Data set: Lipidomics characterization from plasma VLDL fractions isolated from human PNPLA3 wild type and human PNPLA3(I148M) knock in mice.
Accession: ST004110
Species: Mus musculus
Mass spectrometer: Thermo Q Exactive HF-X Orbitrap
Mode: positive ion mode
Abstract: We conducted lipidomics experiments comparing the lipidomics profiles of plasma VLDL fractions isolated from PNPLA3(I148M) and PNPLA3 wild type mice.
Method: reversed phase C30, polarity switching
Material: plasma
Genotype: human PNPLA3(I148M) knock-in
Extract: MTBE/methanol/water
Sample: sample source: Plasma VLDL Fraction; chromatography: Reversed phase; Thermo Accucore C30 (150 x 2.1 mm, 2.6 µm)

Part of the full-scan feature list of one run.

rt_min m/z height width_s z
23.59 218.108 1.4e5 9 -
23.59 335.978 1.3e5 5 -
23.59 264.181 1.3e5 7 -
23.61 425.287 2.2e5 47 -
23.61 249.133 1.6e5 19 -
23.61 791.690 1.5e5 34 -
23.61 208.170 1.4e5 9 -
23.61 357.152 1.3e5 13 -
23.62 437.193 2.8e5 144 -
23.62 364.305 1.7e5 7 -
23.62 205.075 1.5e5 12 -
23.64 272.186 1.6e5 19 -
23.64 752.636 1.4e5 8 -
23.64 1155.155 1.4e5 7 -
23.65 210.104 1.3e5 15 -
23.65 354.285 1.2e5 8 -
23.66 211.096 1.8e5 4 -
23.66 735.638 1.7e5 19 -
23.66 293.208 1.7e5 6 -
23.66 369.350 1.6e5 9 -
23.66 466.377 1.6e5 21 -
23.66 396.356 1.2e5 7 -
23.68 769.693 2.0e5 14 -
23.68 1049.130 2.0e5 77 -
23.68 255.218 1.8e5 52 -
23.68 937.005 1.5e5 8 -
23.68 339.214 1.3e5 13 -
23.69 225.207 1.6e5 9 -
23.69 414.269 1.3e5 5 -
23.69 494.477 1.3e5 5 -
23.71 294.155 2.1e5 42 -
23.71 310.112 1.6e5 7 -
23.71 378.321 1.5e5 7 -
23.71 321.166 1.2e5 8 -
23.71 966.041 1.1e5 7 -
23.72 341.112 2.7e5 148 -
23.72 343.246 2.0e5 38 -
23.72 1022.103 1.8e5 40 -
23.72 224.150 1.8e5 9 -
23.72 440.314 1.7e5 18 -
23.72 920.901 1.7e5 3 -
23.72 254.161 1.5e5 12 -
23.74 341.157 2.3e5 155 -
23.74 341.230 1.5e5 21 -
23.75 1071.061 2.8e5 182 -
23.75 257.136 1.7e5 54 -
23.75 272.186 1.7e5 31 -
23.75 252.181 1.5e5 11 -
23.75 295.151 1.5e5 10 -
23.75 213.171 1.4e5 8 -
23.77 413.324 1.6e5 25 -
23.77 740.701 1.5e5 11 -
23.77 409.372 1.4e5 13 -
23.77 222.171 1.4e5 10 -
23.78 549.481 1.6e5 8 -
23.78 238.191 1.5e5 8 -
23.78 335.219 1.4e5 26 -
23.78 303.254 1.3e5 5 -
23.80 321.264 2.0e5 71 -
23.80 277.202 1.8e5 62 -
23.80 994.072 1.5e5 12 -
23.80 361.233 1.2e5 10 -
23.80 335.144 1.1e5 9 -
23.81 357.152 1.6e5 14 -
23.81 475.393 1.6e5 9 -
23.81 230.101 1.2e5 4 -
23.82 232.155 2.1e5 103 -
23.82 215.175 2.0e5 150 -
23.82 542.427 2.0e5 96 -
23.82 224.866 1.8e5 17 -
23.82 524.367 1.7e5 28 -
23.82 279.158 1.6e5 20 -
23.82 537.506 1.5e5 8 -
23.82 1050.134 1.5e5 5 -
23.82 323.219 1.4e5 13 -
23.82 297.192 1.3e5 11 -
23.84 313.117 2.6e5 88 -
23.84 311.208 1.7e5 12 -
23.84 251.125 1.4e5 35 -
23.84 214.180 1.4e5 19 -
23.84 270.156 1.3e5 4 -
23.85 301.126 2.0e5 87 -
23.85 329.157 1.6e5 52 -
23.87 726.611 3.0e5 146 -
23.87 283.187 1.8e5 45 -
23.87 547.289 1.7e5 22 -
23.87 304.121 1.7e5 14 -
23.87 407.335 1.6e5 32 -
23.88 339.214 1.6e5 8 -
23.88 245.136 1.4e5 7 -
23.88 367.171 1.3e5 7 -
23.90 384.347 1.5e5 25 -
23.90 257.114 1.4e5 6 -
23.91 496.385 1.9e5 49 -
23.91 563.534 1.7e5 18 -
23.91 830.710 1.6e5 14 -
23.91 229.105 1.5e5 20 -
23.91 476.307 1.3e5 8 -
23.91 701.583 1.2e5 7 -
23.93 406.293 2.0e5 115 -
23.93 1071.940 1.4e5 12 -
23.94 263.187 1.7e5 11 -
23.96 1154.153 2.2e5 53 -
23.96 209.165 1.9e5 44 -
23.96 309.153 1.8e5 18 -
23.96 600.469 1.7e5 24 -
23.96 275.147 1.6e5 10 -
23.96 509.475 1.4e5 12 -
23.96 327.202 1.1e5 7 -
23.97 310.112 1.6e5 6 -
23.97 335.219 1.4e5 17 -
23.97 214.217 1.4e5 13 -
23.97 444.187 1.3e5 4 -
23.99 409.198 2.3e5 144 -
23.99 311.183 2.0e5 129 -
23.99 341.230 1.7e5 10 -
23.99 264.181 1.6e5 14 -
23.99 689.644 1.5e5 10 -
24.00 210.098 2.2e5 187 -
24.00 204.124 1.7e5 20 -
24.00 494.477 1.5e5 10 -
24.00 706.642 1.4e5 10 -
24.00 364.305 1.3e5 17 -
24.01 201.123 1.4e5 12 -
24.01 273.131 1.4e5 7 -
24.01 875.756 1.4e5 10 -
24.01 674.620 1.3e5 5 -
24.03 204.159 2.3e5 178 -
24.03 321.166 1.4e5 7 -
24.03 222.171 1.4e5 13 -
24.03 211.144 1.4e5 18 -
24.04 549.482 1.8e5 22 -
24.04 293.197 1.7e5 12 -
24.04 453.398 1.7e5 33 -
24.04 311.208 1.6e5 7 -
24.06 787.688 2.6e5 141 -
24.06 332.149 2.0e5 40 -
24.06 291.254 1.9e5 37 -
24.06 325.260 1.7e5 21 -
24.06 757.693 1.6e5 61 -
24.06 740.701 1.4e5 9 -
24.06 230.175 1.2e5 8 -
24.06 309.167 1.2e5 13 -
24.07 309.130 2.3e5 246 -
24.07 270.142 2.3e5 148 -
24.07 421.365 1.6e5 22 -
24.09 339.214 1.7e5 5 -
24.09 440.314 1.6e5 10 -
24.09 293.172 1.5e5 9 -
24.09 429.319 1.5e5 13 -
24.09 739.705 1.4e5 9 -
24.09 343.235 1.2e5 13 -
24.10 378.321 1.9e5 13 -
24.10 219.124 1.6e5 25 -
24.10 341.193 1.5e5 15 -
24.12 246.120 2.4e5 231 -
24.12 224.150 1.8e5 10 -
24.12 281.234 1.7e5 81 -
24.12 293.209 1.4e5 10 -
24.12 307.188 1.3e5 5 -
24.12 303.254 1.3e5 7 -
24.13 512.301 3.4e5 235 -
24.13 408.332 2.0e5 91 -
24.13 327.178 2.0e5 45 -
24.13 365.155 1.5e5 10 -
24.13 212.195 1.3e5 5 -
24.13 466.376 1.3e5 11 -
24.15 547.289 1.7e5 29 -
24.15 215.139 1.3e5 8 -
24.16 659.604 2.9e5 94 -
24.16 255.218 1.9e5 61 -
24.16 226.155 1.2e5 10 -
24.17 269.065 3.9e5 195 -
24.17 770.689 3.4e5 145 -
24.17 766.717 2.6e5 147 -
24.17 278.160 2.0e5 80 -
24.17 1050.134 1.4e5 19 -
24.19 1070.058 3.3e5 181 -
24.19 341.230 1.7e5 10 -
24.19 261.196 1.7e5 54 -
24.19 216.159 1.5e5 14 -
24.19 257.114 1.4e5 9 -
24.20 245.136 1.7e5 3 -
24.20 453.325 1.7e5 34 -
24.20 430.364 1.5e5 32 -
24.20 357.152 1.4e5 8 -
24.20 288.130 1.3e5 25 -
24.20 691.612 1.3e5 5 -
24.20 563.534 1.3e5 8 -
24.22 769.693 1.7e5 10 -
24.23 740.578 2.6e5 128 -
24.23 735.638 2.0e5 15 -
24.23 335.978 1.5e5 32 -
24.23 316.173 1.5e5 8 -
24.25 1099.093 2.8e5 192 -
24.25 294.939 2.1e5 94 -
24.25 310.112 1.6e5 11 -
24.25 281.172 1.5e5 20 -
24.25 329.157 1.5e5 20 -
24.25 275.147 1.4e5 7 -
